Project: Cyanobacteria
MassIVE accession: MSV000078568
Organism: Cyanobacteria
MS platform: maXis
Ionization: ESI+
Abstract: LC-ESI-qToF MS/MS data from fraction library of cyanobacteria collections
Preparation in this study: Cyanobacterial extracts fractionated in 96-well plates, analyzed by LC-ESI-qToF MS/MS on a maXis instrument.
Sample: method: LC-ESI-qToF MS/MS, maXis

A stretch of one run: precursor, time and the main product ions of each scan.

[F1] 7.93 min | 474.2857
strong (>30%): 125.0876 175.1489 217.1189 319.1999 322.2548 324.9186 347.1902 382.8196 438.2868 472.2548

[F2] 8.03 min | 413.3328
strong (>30%): 97.9677 124.0639 149.0583 196.1204 218.0474 277.2177 307.2212 307.2840 365.2949 399.9051

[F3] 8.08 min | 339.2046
strong (>30%): 279.1927
medium (5-30%): 146.0599 273.1775 274.8626 275.7278 280.1924 292.8997 298.2292 336.9726 337.2713

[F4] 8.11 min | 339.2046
strong (>30%): 279.1906
medium (5-30%): 88.8913 173.0614 199.8479 206.8984 264.2202 280.1943 294.8855 309.1852 335.1704

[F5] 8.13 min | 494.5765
strong (>30%): 147.1201 158.9622 189.0626 220.1740 226.9473 279.1936 288.9220 376.2896 476.4040 492.2716

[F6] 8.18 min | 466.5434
strong (>30%): 174.1366 194.9317 232.7747 257.1023 354.2856 412.8522 419.9723 422.8594 463.2918 464.9488

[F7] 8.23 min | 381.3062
strong (>30%): 100.0729 100.9970 274.1635 281.1448 299.1078 307.2289 317.0951 331.6847 363.2732 377.9831

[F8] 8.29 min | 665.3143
strong (>30%): 106.9511 175.0753 191.1098 258.2841 423.2699 531.2331 591.2604 592.2562 593.2896 663.4916

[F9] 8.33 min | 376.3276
strong (>30%): 121.0618 138.0897
medium (5-30%): 137.0409 285.2714 294.9535 340.1771 357.0781 358.3155 359.2327 374.3772

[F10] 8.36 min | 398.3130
strong (>30%): 77.0262 159.0902 262.2279 295.2036 328.7807 333.2057 349.7970 351.8699 355.1969 395.2959

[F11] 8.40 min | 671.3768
strong (>30%): 146.0889 207.1017 307.1581 430.9114 518.3530 536.1402 601.2510 628.9426 669.3065 669.4079

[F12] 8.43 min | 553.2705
strong (>30%): 299.1923
medium (5-30%): 298.7332 299.2426 300.2002 419.1804 420.1838 468.9537 521.2852 525.3786 551.4176

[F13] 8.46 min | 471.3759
strong (>30%): 154.9276 194.9234 233.2244 249.1447 251.0428 341.1695 360.8723 433.2841 439.4000 459.3266

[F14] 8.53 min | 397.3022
strong (>30%): 143.0323 169.0455 171.0331 270.1123 289.2461 363.2873 376.1634 379.2794 380.2863 380.3503

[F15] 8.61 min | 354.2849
strong (>30%): 336.2777
medium (5-30%): 91.0511 97.0988 279.1994 280.1831 288.9196 336.7318 336.7796 337.2799 344.2758

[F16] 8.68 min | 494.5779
strong (>30%): 226.9484 288.9193 362.9236
medium (5-30%): 236.1389 381.2943 391.2344 427.3375 433.4447 492.3708 492.5439

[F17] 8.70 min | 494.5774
strong (>30%): 170.0790 226.9514 254.1304 288.9242 289.9246 356.9186 369.1817 381.2903 436.1729 475.4240

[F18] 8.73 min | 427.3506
strong (>30%): 220.9367 226.9498 288.9195
medium (5-30%): 134.1186 158.9620 208.9491 226.8727 228.0615 366.3795 425.2816

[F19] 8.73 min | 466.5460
strong (>30%): 160.1286 167.0862 177.0537 226.9567 276.0852 276.1348 302.8824 339.2787 448.3276 464.2925

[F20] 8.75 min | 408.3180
strong (>30%): 221.1716 250.1759 406.2906
medium (5-30%): 150.0827 178.1192 220.1642 222.1760 236.1589 251.1755 266.1723

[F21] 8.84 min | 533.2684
strong (>30%): 515.2427 516.2479
medium (5-30%): 416.1988 485.1910 486.2036 488.2406 500.2216 505.2607 506.2482 517.2449

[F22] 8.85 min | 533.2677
strong (>30%): 500.2169 515.2403 516.2419
medium (5-30%): 456.2313 474.2294 487.2461 501.2296 506.2598 530.4111 531.2676

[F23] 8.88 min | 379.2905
strong (>30%): 60.9788 132.1525 222.1423 243.0989 295.1914 305.1201 313.2022 331.2173 336.1506 358.2748

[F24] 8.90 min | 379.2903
strong (>30%): 122.0544 147.9375 161.1325 174.0315 315.3255 332.2179 339.3079 345.7285 376.8966 377.2811

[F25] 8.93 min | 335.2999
strong (>30%): 179.1070 185.0315 214.9983 252.2173 255.1371 256.2797 264.9940 296.2955 325.0558 332.6972

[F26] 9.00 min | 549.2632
strong (>30%): 226.9468 353.2973 447.1786 456.4855 476.2160 477.2651 503.2372 504.2416 505.2475 546.3632

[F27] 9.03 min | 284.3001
strong (>30%): 139.1106 200.8672 234.9261 235.9166 243.1795 249.2697 260.1779 267.1686 280.8477 282.2749

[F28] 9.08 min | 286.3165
strong (>30%): 284.2925
medium (5-30%): 127.1421 134.8388 136.9852 173.0090 220.9337 238.9433 244.2086 258.1950 259.1330

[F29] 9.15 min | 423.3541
strong (>30%): 288.9176 421.2895
medium (5-30%): 135.1204 162.8420 217.0835 289.9252 295.1908 296.1916 327.8308 348.2933

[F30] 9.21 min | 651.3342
strong (>30%): 226.9531 348.0984 532.2312 547.2709 559.2590 561.2900 574.2938 633.3054 634.3222 649.4650

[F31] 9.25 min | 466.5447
strong (>30%): 135.1118 139.1087 214.2485 264.9424 279.1896 307.8285 310.2148 326.8923 353.2989 446.3704

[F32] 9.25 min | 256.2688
strong (>30%): 90.0965 145.0732 153.1269 161.1631 189.1589 194.1268 206.2406 208.0798 225.0150 238.2557

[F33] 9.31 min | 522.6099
strong (>30%): 205.0821 270.3140 300.9257 388.8423 425.8350 444.1495 479.3517 486.0865 513.2734 520.2371

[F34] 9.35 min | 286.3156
strong (>30%): 257.2813 284.2963 284.3300
medium (5-30%): 132.9916 148.0878 184.8854 190.0139 202.7963 239.1496 253.2363

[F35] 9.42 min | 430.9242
strong (>30%): 226.9499
medium (5-30%): 156.9881 158.8063 158.9632 161.0188 178.8644 314.8802 427.2934 428.2366 429.2939

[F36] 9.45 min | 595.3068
strong (>30%): 226.9467 279.1978 494.5840 523.2988 547.6673 548.3102 551.3038 566.2671 581.3127 592.4130

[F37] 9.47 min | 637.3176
strong (>30%): 158.9612 226.9515 294.9380 362.9224 378.2512 430.9127 462.1958 563.2615 575.2543 618.6183

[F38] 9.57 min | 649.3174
strong (>30%): 262.2524 447.2086 474.2022 547.2664 549.2512 575.2684 576.2717 578.2781 603.2555 647.4314

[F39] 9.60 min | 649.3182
strong (>30%): 152.0447 447.9091 473.2054 475.2106 547.2651 575.2628 576.2611 577.2672 630.6222
medium (5-30%): 262.2570

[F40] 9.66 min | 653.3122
strong (>30%): 421.2402 422.2465 492.2236 504.2465 549.2829 550.2933 566.2857 567.2891 594.2834 635.2809

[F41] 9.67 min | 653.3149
strong (>30%): 422.2460 465.2234 491.2076 503.2411 504.2449 549.2845 566.2835 593.2713 609.3000 635.2865

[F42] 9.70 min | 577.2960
strong (>30%): 306.8924 413.1953 420.2285 421.2451 448.2079 461.2270 521.2466 549.2904 550.2731 561.2830

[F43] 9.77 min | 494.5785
strong (>30%): 184.8848 220.9364 226.9507 288.9188 318.7827 362.9235 392.7198 485.7197 491.8230 492.5472

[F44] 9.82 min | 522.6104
strong (>30%): 151.0892 274.1899 279.1926 316.0858 339.1319 391.0972 412.7833 426.2156 514.8602 520.5742

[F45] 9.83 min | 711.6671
strong (>30%): 367.3162
medium (5-30%): 226.9536 230.7504 316.8329 366.1355 367.1646 368.3186 368.3681 369.3193 442.8527

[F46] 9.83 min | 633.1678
strong (>30%): 226.9509 239.0958 278.2787 362.9218 430.9130 541.2029 559.2689 619.2902 630.2872 631.4193

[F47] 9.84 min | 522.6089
strong (>30%): 320.8649 388.8480 437.4841 456.8346 519.3384 520.5831
medium (5-30%): 267.1701 409.3224 455.3522 493.5134

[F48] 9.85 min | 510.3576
strong (>30%): 508.5718
medium (5-30%): 133.0837 156.9961 260.8829 304.9061 372.1868 373.2128 442.8585 507.5760 507.8725

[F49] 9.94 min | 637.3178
strong (>30%): 158.9615 226.9484 362.9241 430.9112 559.2670 560.2724 619.2888
medium (5-30%): 294.9323 634.1332 635.2817

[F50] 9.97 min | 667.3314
strong (>30%): 226.9483 421.2360 422.2482 503.2425 550.2823 566.2850 567.2866 575.2692 593.2792 649.3002

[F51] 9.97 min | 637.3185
strong (>30%): 144.9918 158.9632 226.9481 362.9233 430.9084 559.2651 560.2750 618.6307 619.2888 634.4267

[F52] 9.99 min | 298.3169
strong (>30%): 61.0696 82.9607 159.9706 173.8537 184.1640 186.8860 238.9042 249.8970 258.2746 266.0328

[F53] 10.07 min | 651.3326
strong (>30%): 226.9485 559.2640 560.2707 630.6157 631.6278 633.3068
medium (5-30%): 561.2750 579.2990 587.2600 649.4494

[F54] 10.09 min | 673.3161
strong (>30%): 226.9506 599.2675 600.2683 601.2830 602.2742 609.2463 627.2542 655.2843 670.6096 671.6310

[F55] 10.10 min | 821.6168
strong (>30%): 226.9525 227.9511 288.9286 491.2392 495.5808 498.8919 574.4996 587.2599 601.1994 696.3878

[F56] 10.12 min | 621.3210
strong (>30%): 235.1254 375.7467 461.2316 506.2712 522.5950 549.2846 561.2934 562.2932 589.2911 593.3173

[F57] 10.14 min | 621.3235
strong (>30%): 561.2843 562.2876
medium (5-30%): 460.2242 461.2307 487.2511 505.2208 533.2546 534.2545 563.2897 593.2755

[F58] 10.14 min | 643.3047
strong (>30%): 158.9657 321.1594 322.2411 340.7872 442.8701 483.9284 528.2058 540.2424 639.7205 640.9393

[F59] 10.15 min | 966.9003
strong (>30%): 494.5621 495.2998 495.5640
medium (5-30%): 226.9523 495.3410 599.3928 603.2585 643.2911 644.3134 670.7156

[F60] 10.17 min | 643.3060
strong (>30%): 265.0849 294.9335 321.8699 402.8358 527.2029 539.2337 542.2738 599.0328 614.2495 615.3105

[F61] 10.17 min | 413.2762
strong (>30%): 121.1020 125.1503 161.0872 301.1346 302.8756 371.1614 393.9014 397.3496 410.4648 411.4678

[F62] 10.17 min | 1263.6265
strong (>30%): 643.2850 644.2900
medium (5-30%): 205.1244 226.9469 301.1703 345.0409 454.7865 621.3074 622.2889 645.2963

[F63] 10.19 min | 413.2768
strong (>30%): 109.1005 301.1430 410.4724 411.3051 411.4759
medium (5-30%): 276.9291 352.7624 371.1673 395.3606 411.3407

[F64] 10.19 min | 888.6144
strong (>30%): 632.3873 633.3895
medium (5-30%): 246.1088 495.5693 505.2890 634.3881
weak (<5%): 250.1019 264.1165 506.3116 644.2993

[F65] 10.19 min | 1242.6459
strong (>30%): 621.3052 622.3087
medium (5-30%): 226.9486 443.4353 566.8826 620.2982 623.3179 721.7451 834.9228 1170.5973

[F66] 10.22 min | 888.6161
strong (>30%): 632.3876 633.3920
medium (5-30%): 634.3939
weak (<5%): 226.9503 264.1170 377.1986 409.2665 505.2904 506.2791 635.3983

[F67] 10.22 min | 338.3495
strong (>30%): 303.3014 321.3116
medium (5-30%): 142.1180 151.1469 163.1433 184.1647 191.1765 206.1979 254.2474 282.2826

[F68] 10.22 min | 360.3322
strong (>30%): 158.9622 226.9501
medium (5-30%): 221.9148 280.1152 358.3713

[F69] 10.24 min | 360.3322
strong (>30%): 158.9602 226.9505
medium (5-30%): 159.9646 184.8175 194.7900 200.8789 272.3376 294.0281

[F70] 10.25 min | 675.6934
strong (>30%): 338.3422
medium (5-30%): 195.1735 226.2136 303.2958 339.3449 673.2983 673.4455
weak (<5%): 125.1368 279.1561 361.3147

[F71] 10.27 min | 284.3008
strong (>30%): 159.1349 171.0949 193.7963 198.0533 204.0817 217.8703 221.9139 238.8781 254.2152 257.9802

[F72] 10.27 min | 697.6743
strong (>30%): 360.3212
medium (5-30%): 142.1555 158.9616 226.9473 361.3224 362.3299 430.9076
weak (<5%): 47.9286 324.8683 362.9219

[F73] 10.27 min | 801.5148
strong (>30%): 226.8782 360.3215 413.2640 426.8520 430.9060 466.5347 469.3516 498.8930 566.8845 670.6419

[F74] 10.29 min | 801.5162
strong (>30%): 226.9484 376.2975 430.9162 462.3210 466.4902 492.2695 498.9006 511.8022 588.2944 669.1382

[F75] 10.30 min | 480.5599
strong (>30%): 228.2274 243.2883 256.2647 367.3092 414.2643 426.7619 438.3943 450.3817 477.3798 478.3916

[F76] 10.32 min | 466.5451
strong (>30%): 91.8924 226.9485 236.7757 242.2826 270.2784 300.1102 314.3046 317.2899 430.4046 462.4838

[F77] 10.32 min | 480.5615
strong (>30%): 141.9801 158.1573 217.1015 256.2994 257.2712 258.2683 303.1418 303.2874 308.2086 340.3497

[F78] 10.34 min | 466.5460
strong (>30%): 153.0651 157.0954 184.8870 219.8141 242.2858 270.3081 296.2302 313.3352 320.8776 425.0249

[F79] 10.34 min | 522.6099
strong (>30%): 118.1456 184.8857 185.8825 264.9193 268.3026 270.3105 340.3022 409.8084 520.3623 520.5883

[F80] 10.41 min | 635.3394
strong (>30%): 226.9501 362.9250 430.9131 561.2856 562.2880 563.3021
medium (5-30%): 498.8978 564.3005 608.2978 633.4223

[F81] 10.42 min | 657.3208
strong (>30%): 184.8841 320.8619 388.8479 430.9382 431.2068 539.2380 583.7615 585.2807 592.8335 643.5526

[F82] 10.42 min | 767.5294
strong (>30%): 158.9596 226.9507 362.9243 430.9091 498.8986 566.8932
medium (5-30%): 185.1398 259.0305 634.8805 765.5228

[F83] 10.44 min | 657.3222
strong (>30%): 539.2330 540.2380 585.2792 586.2990
medium (5-30%): 184.8834 214.1499 320.8574 325.2855 469.1932 584.2616

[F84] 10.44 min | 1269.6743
strong (>30%): 635.3222 636.3248
medium (5-30%): 637.3252
weak (<5%): 634.3170 638.3293 657.2953

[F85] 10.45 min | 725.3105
strong (>30%): 657.3025 658.3076
medium (5-30%): 158.9642 252.8705 633.2407 659.3134 660.3141 679.2845 680.2920 697.2998

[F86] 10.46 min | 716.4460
strong (>30%): 226.9491 320.8622 430.9123 442.8707 478.2363 479.2288 657.3068 697.4558 705.8981 708.6278

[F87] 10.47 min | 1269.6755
strong (>30%): 635.3217 636.3242
medium (5-30%): 634.3137 637.3333 657.3126
weak (<5%): 226.9505 430.9163 486.4496 587.7936 635.2297

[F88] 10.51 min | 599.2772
strong (>30%): 226.9485 430.9105
medium (5-30%): 124.8917 158.9626 185.1319 263.1225 294.9365 362.9243 524.3415 597.6118

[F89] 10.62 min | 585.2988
strong (>30%): 137.0597 270.3081 311.2950 379.9185 435.3578 557.2677 582.4131 582.6938 582.9026 583.3895

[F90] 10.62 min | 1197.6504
strong (>30%): 563.3000 564.3011 635.3201 636.3199
medium (5-30%): 226.9505 565.3045 585.2771 634.3131 637.3333
weak (<5%): 294.9415

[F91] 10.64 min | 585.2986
strong (>30%): 226.9488 362.9334 582.4014 583.4002
medium (5-30%): 158.9585 175.9511 243.9257 243.9474 430.9134 582.9073

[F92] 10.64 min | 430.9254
strong (>30%): 226.9508
medium (5-30%): 158.9630 159.1177 227.9489 294.9505 320.8658 411.4059 428.3184 429.2003 429.3694

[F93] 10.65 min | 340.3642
strong (>30%): 114.1006 149.1311 184.8907 252.8752 258.0224 279.1795 300.0417 303.3156 321.3159 338.3412

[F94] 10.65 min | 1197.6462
strong (>30%): 563.3013 635.3193 636.3188
medium (5-30%): 226.9529 407.3786 430.9122 498.9614 564.3047 565.3081 638.3346

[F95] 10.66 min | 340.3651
strong (>30%): 338.3388
medium (5-30%): 72.0113 109.0965 121.0997 135.1139 214.9953 253.9429 254.2888 322.3165 336.1549

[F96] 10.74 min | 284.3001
strong (>30%): 97.0595 118.9648 171.0952 184.9961 196.0531 215.8862 241.1449 261.8898 265.2595 268.3090

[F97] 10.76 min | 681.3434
strong (>30%): 226.9507 306.8892 362.9214 549.2964 593.2798 594.2740 677.4518 679.5405
medium (5-30%): 430.9069 444.8931

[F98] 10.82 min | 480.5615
strong (>30%): 130.1177 231.9108 243.2823 256.2597 351.2251 371.1546 399.2852 421.2227 441.2950 478.5506

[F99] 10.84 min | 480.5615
strong (>30%): 140.9576 158.9646 210.2299 228.2599 255.2928 256.3020 257.2588 276.9424 333.9217 440.2850

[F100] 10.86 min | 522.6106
strong (>30%): 184.8868 242.2805 252.8726 270.3133 320.8562 388.8421 395.1223 515.9716 520.5779
medium (5-30%): 203.9086
